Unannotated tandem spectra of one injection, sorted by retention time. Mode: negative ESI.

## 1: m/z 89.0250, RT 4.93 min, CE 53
strong (>30%): 89.0251
weak (<5%): 87.0095 71.0140 51.0412

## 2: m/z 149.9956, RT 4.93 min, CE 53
strong (>30%): 149.9958 106.0061 91.9907 113.1003

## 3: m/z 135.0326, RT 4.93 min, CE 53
strong (>30%): 92.0263 135.0328 65.0145
medium (5-30%): 66.0099 91.9914 89.0251

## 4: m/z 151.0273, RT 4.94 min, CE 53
strong (>30%): 151.0277 108.0215
medium (5-30%): 121.9973 103.1294

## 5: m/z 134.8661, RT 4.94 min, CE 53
strong (>30%): 92.0262 134.8668 65.0145
medium (5-30%): 66.0100 91.9927 91.9874 99.0526 75.9998 50.0614 64.0068

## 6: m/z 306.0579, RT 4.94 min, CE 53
strong (>30%): 61.9883
medium (5-30%): 91.9897
weak (<5%): 91.9949 55.9018

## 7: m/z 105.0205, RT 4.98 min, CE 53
strong (>30%): 105.0207 72.9934
medium (5-30%): 75.0091 59.0138
weak (<5%): 89.9297

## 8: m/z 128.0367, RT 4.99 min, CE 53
strong (>30%): 128.0368
medium (5-30%): 59.2885 102.6018 65.8500 54.1349 58.9272 53.6659 58.8413

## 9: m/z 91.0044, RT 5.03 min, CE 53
strong (>30%): 78.1512 53.7305 52.5970 52.7104 50.9063

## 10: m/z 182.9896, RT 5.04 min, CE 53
strong (>30%): 68.9959
medium (5-30%): 112.9871

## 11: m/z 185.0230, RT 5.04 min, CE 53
strong (>30%): 68.9962 91.9902
medium (5-30%): 71.8833 168.9067

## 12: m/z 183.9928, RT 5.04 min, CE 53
strong (>30%): 68.9959 69.9993
medium (5-30%): 113.9904 112.9871 91.9923 137.8353

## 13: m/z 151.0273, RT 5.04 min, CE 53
strong (>30%): 109.0252 91.9908
medium (5-30%): 109.0186 127.8728 111.8543

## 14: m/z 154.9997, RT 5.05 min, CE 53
strong (>30%): 55.0188 91.9915
medium (5-30%): 83.8940 52.9507

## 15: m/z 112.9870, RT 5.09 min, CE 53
strong (>30%): 68.9959
weak (<5%): 112.9872

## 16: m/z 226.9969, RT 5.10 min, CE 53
strong (>30%): 91.9914
medium (5-30%): 71.0140 112.9897 206.9685 213.1111 219.1222

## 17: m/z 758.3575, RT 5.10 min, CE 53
strong (>30%): 79.9579 514.2849
medium (5-30%): 80.9657 106.9823
weak (<5%): 124.0089

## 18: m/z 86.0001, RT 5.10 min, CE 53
strong (>30%): 86.0003
medium (5-30%): 78.0310 77.6198 75.6909

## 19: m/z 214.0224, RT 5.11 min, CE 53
strong (>30%): 61.9885
medium (5-30%): 108.0220 151.0272 91.9902 126.0327 194.7749
weak (<5%): 102.8945

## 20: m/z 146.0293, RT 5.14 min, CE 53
strong (>30%): 106.8043 107.5228 116.7425 91.9904 56.8741 70.6253 87.3604 65.9835 70.3741

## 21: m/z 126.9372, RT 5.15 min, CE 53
strong (>30%): 82.9467 91.9904
medium (5-30%): 112.9294

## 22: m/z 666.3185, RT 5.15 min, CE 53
strong (>30%): 79.9579 514.2848
medium (5-30%): 80.9657 106.9823
weak (<5%): 124.0087 666.3198

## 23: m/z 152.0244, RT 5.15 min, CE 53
strong (>30%): 109.0252 108.0215
medium (5-30%): 109.0185 67.0020 65.9986 127.0360 119.1294

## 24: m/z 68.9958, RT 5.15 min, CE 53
strong (>30%): 52.7556 56.1043 51.6039

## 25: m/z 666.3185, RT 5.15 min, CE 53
strong (>30%): 79.9578 515.2881
medium (5-30%): 514.2842 80.9657 106.9822 91.9883
weak (<5%): 91.9946 124.0091 80.9577

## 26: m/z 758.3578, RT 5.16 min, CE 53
strong (>30%): 79.9578 515.2881
medium (5-30%): 514.2848 80.9656 106.9825
weak (<5%): 124.0088 80.9576 157.0927 484.9928 275.0886

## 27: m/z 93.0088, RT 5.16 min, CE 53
strong (>30%): 93.0103 65.0146
medium (5-30%): 85.0808

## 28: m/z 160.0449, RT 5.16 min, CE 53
strong (>30%): 91.9921 105.0760 116.6838 90.6011 142.2909 76.4893 109.6269 59.4002 55.5515 61.5440 51.0043

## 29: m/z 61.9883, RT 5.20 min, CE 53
strong (>30%): 61.9883

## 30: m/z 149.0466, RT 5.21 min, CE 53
strong (>30%): 59.0139 91.9937 71.0139
medium (5-30%): 93.9620 137.9655 84.0070

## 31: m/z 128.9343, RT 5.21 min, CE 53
strong (>30%): 91.9904 84.9437 85.0299
medium (5-30%): 70.0700

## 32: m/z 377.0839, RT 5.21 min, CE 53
strong (>30%): 71.0143 82.9454 145.0795 141.1306 201.2407
medium (5-30%): 57.0881 51.9389

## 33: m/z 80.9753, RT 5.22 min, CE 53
strong (>30%): 52.8715 51.1931 57.1267

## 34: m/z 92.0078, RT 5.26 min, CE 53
strong (>30%): 62.8420 57.8698

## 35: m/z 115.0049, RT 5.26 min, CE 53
strong (>30%): 71.0140 72.5431 108.4442 109.4053 53.9130

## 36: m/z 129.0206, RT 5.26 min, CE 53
strong (>30%): 91.9893 84.9440 85.0305 91.9952

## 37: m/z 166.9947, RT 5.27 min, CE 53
strong (>30%): 68.9959 91.9894 142.3619 117.8536 89.1798 163.3460 135.6224 59.7783
medium (5-30%): 55.7093

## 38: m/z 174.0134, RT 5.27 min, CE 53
strong (>30%): 71.9983 135.1536 61.3488 75.2283 54.5441

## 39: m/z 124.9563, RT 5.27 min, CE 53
strong (>30%): 96.9611
medium (5-30%): 91.9882 91.9941 79.9579

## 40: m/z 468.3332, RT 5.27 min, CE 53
strong (>30%): 91.9941 91.9882 57.7174 103.3845 157.8388 198.5307 66.6954

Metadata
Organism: Mus musculus
Acquired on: Thermo Q Exactive Orbitrap
Study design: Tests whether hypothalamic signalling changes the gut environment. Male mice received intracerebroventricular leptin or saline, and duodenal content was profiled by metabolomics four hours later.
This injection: time: 4 h after injection; dose: 3 µg per mouse; treatment: intracerebroventricular leptin; material: duodenum intestinal content; treatment group: Leptin
Title: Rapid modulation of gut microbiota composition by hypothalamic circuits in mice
